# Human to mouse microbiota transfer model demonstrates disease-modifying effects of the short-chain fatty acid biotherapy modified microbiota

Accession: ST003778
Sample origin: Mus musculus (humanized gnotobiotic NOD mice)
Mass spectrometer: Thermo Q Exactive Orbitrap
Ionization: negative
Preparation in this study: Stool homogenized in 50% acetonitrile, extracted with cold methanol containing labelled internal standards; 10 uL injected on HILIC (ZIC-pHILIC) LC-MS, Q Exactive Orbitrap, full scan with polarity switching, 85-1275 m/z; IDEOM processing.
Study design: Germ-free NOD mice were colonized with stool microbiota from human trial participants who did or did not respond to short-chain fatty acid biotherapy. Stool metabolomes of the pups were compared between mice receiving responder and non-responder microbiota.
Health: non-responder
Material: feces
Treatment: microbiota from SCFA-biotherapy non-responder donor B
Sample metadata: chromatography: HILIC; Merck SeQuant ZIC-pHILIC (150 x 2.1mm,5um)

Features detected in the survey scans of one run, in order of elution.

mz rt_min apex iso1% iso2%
227.0927 4.95 1.0e6 - -
399.2020 4.95 1.0e6 - -
268.0825 4.95 9.5e5 - -
253.1196 4.95 9.3e5 - -
335.1253 4.95 8.3e5 - -
313.0922 4.95 7.6e5 - -
273.1346 4.97 3.0e6 36 -
269.1273 4.97 3.0e6 66 -
450.2244 4.97 2.8e6 - -
357.1910 4.97 2.6e6 - -
547.2772 4.97 2.4e6 - -
297.1462 4.97 2.4e6 - -
356.1829 4.97 2.4e6 - -
325.1409 4.97 2.4e6 - -
157.0868 4.97 2.2e6 - -
353.1721 4.97 1.9e6 - -
219.5877 4.97 1.9e6 - -
505.7441 4.97 1.9e6 - -
293.1329 4.97 1.9e6 - -
281.1392 4.97 1.9e6 - -
278.1032 4.97 1.7e6 - -
255.1351 4.97 1.7e6 - -
289.1657 4.97 1.7e6 - -
319.2125 4.97 1.6e6 - -
379.2493 4.97 1.6e6 - -
369.1916 4.97 1.5e6 - -
465.2350 4.97 1.5e6 - -
169.0869 4.97 1.4e6 - -
336.1572 4.97 1.3e6 - -
335.1616 4.97 1.2e6 - -
442.1961 4.97 1.2e6 - -
275.1867 4.97 1.2e6 - -
213.1133 4.97 1.2e6 - -
355.1759 4.97 1.2e6 - -
603.3234 4.97 1.1e6 - -
209.1181 4.97 1.1e6 - -
443.2261 4.97 1.1e6 - -
173.1182 4.97 1.1e6 - -
350.1714 4.97 1.1e6 - -
435.1768 4.97 1.0e6 - -
441.2125 4.97 9.9e5 - -
809.3952 4.97 9.0e5 - -
321.1457 4.97 8.3e5 - -
360.1565 4.97 7.5e5 - -
426.2214 4.97 6.8e5 - -
254.1023 4.98 2.2e6 - -
315.1810 4.98 1.9e6 - -
421.1605 4.98 1.8e6 - -
211.0976 4.98 1.7e6 - -
318.1504 4.98 1.5e6 - -
315.1571 4.98 1.3e6 - -
245.1391 4.98 1.3e6 - -
554.2829 4.98 1.3e6 - -
367.1511 4.98 1.2e6 - -
345.1673 4.98 1.2e6 - -
307.0839 4.98 1.1e6 - -
446.2150 4.98 8.6e5 - -
338.1244 4.98 7.7e5 - -
316.1873 5.00 2.9e6 - -
439.1717 5.00 5.8e5 - -
299.1492 5.01 1.3e6 - -
426.1596 5.03 9.4e5 - -
247.1116 5.03 8.0e5 - -
371.2181 5.05 2.6e6 - -
455.3190 5.05 4.8e5 - -
224.0926 5.06 1.4e6 - -
440.1505 5.06 6.4e5 - -
243.0880 5.06 6.2e5 - -
457.3328 5.06 5.6e5 - -
301.1783 5.06 5.3e5 - -
291.0871 5.06 3.8e5 - -
325.0931 5.08 1.3e6 - -
304.0686 5.08 9.3e5 - -
465.3034 5.08 6.2e5 - -
331.1510 5.08 5.4e5 - -
180.1080 5.08 5.0e5 - -
215.1292 5.08 4.3e5 - -
328.1875 5.08 4.3e5 - -
257.1031 5.08 3.0e5 - -
286.1760 5.09 2.6e6 - -
367.1026 5.09 9.0e5 - -
219.1753 5.09 5.3e5 - -
280.0826 5.09 5.0e5 - -
392.1346 5.09 4.5e5 - -
159.1025 5.09 4.4e5 - -
283.1176 5.09 4.2e5 - -
245.0484 5.09 3.9e5 - -
363.0717 5.09 3.3e5 - -
240.1236 5.09 3.3e5 - -
273.0980 5.09 3.0e5 - -
269.1024 5.11 9.4e5 - -
406.1978 5.11 7.7e5 - -
297.0975 5.11 7.2e5 - -
220.0968 5.11 3.8e5 - -
316.1677 5.11 3.6e5 - -
87.0086 5.11 3.3e5 - -
130.0589 5.11 3.2e5 - -
304.1337 5.12 2.1e6 - -
241.1191 5.12 1.0e6 - -
549.2366 5.12 8.2e5 - -
292.0829 5.12 5.9e5 - -
353.0870 5.12 5.5e5 - -
351.1083 5.12 5.3e5 - -
172.0979 5.12 4.8e5 - -
449.1084 5.12 4.7e5 - -
321.0616 5.12 4.3e5 - -
300.1082 5.12 3.8e5 - -
197.0822 5.12 2.9e5 - -
293.1506 5.14 2.8e6 - -
639.1557 5.14 1.9e6 - -
303.0897 5.14 1.8e6 - -
372.2141 5.14 1.4e6 - -
379.1028 5.14 8.6e5 - -
609.1451 5.14 8.0e5 - -
257.1386 5.14 6.8e5 - -
343.1974 5.14 6.5e5 - -
320.0774 5.14 5.7e5 - -
271.1185 5.14 5.6e5 - -
361.0923 5.14 5.3e5 - -
322.1421 5.14 5.3e5 - -
217.1079 5.14 5.2e5 - -
178.5954 5.14 4.6e5 - -
619.4203 5.14 4.5e5 - -
193.0506 5.14 4.2e5 - -
187.0974 5.14 4.1e5 - -
182.0822 5.14 3.9e5 - -
270.1100 5.14 3.6e5 - -
343.1517 5.14 3.4e5 - -
309.0619 5.14 3.2e5 - -
249.0971 5.14 2.8e5 - -
215.1397 5.15 2.3e6 - -
283.0823 5.15 8.6e5 - -
272.1611 5.15 7.2e5 - -
380.1818 5.15 6.5e5 - -
315.1443 5.15 5.9e5 - -
364.1036 5.15 5.5e5 - -
212.0925 5.15 5.5e5 - -
554.1396 5.15 5.4e5 - -
366.1188 5.15 4.7e5 - -
352.1039 5.15 4.1e5 - -
321.0980 5.15 4.0e5 - -
298.1417 5.15 3.9e5 - -
183.0298 5.15 3.4e5 - -
293.0669 5.17 1.7e6 - -
294.0979 5.17 1.2e6 - -
365.1354 5.17 1.1e6 - -
313.1084 5.17 9.8e5 - -
238.0718 5.17 9.3e5 - -
339.0720 5.17 8.1e5 - -
252.0875 5.17 7.0e5 - -
213.0768 5.17 5.8e5 - -
355.1027 5.17 5.4e5 - -
299.0759 5.17 5.1e5 - -
277.0718 5.17 4.7e5 - -
227.1395 5.17 4.1e5 - -
363.1459 5.17 4.1e5 - -
216.0334 5.17 3.9e5 - -
310.1420 5.17 3.8e5 - -
224.0562 5.17 3.3e5 - -
253.0707 5.18 2.0e6 - -
295.0821 5.18 1.8e6 - -
395.0976 5.18 1.7e6 - -
257.0670 5.18 1.4e6 - -
259.1300 5.18 1.4e6 - -
311.0772 5.18 1.1e6 - -
329.1032 5.18 9.7e5 - -
281.0666 5.18 7.8e5 - -
201.0768 5.18 6.4e5 - -
387.1771 5.18 5.1e5 - -
294.1540 5.18 4.5e5 - -
153.0556 5.18 4.1e5 - -
293.1148 5.18 4.0e5 - -
371.0974 5.18 3.7e5 - -
244.0824 5.20 1.3e6 - -
302.1719 5.20 1.3e6 - -
209.0820 5.20 1.2e6 - -
337.0920 5.20 1.1e6 - -
274.0806 5.20 1.0e6 - -
250.0720 5.20 9.5e5 - -
229.1190 5.20 8.4e5 - -
327.1352 5.20 7.3e5 - -
277.1218 5.20 6.6e5 - -
255.0517 5.20 6.6e5 - -
282.0978 5.20 6.1e5 - -
297.0408 5.20 4.5e5 - -
367.1499 5.20 3.9e5 - -
195.0664 5.20 3.9e5 - -
311.1256 5.20 3.9e5 - -
229.1082 5.20 3.8e5 - -
256.1180 5.21 9.9e5 - -
322.0927 5.21 5.9e5 - -
640.1593 5.21 5.7e5 - -
379.1501 5.21 4.2e5 - -
138.0559 5.21 3.8e5 - -
368.1346 5.21 3.7e5 - -
315.0994 5.21 3.5e5 - -
351.0718 5.21 3.5e5 - -
124.0402 5.21 3.3e5 - -
396.1284 5.21 3.2e5 - -
256.0648 5.23 2.5e6 - -
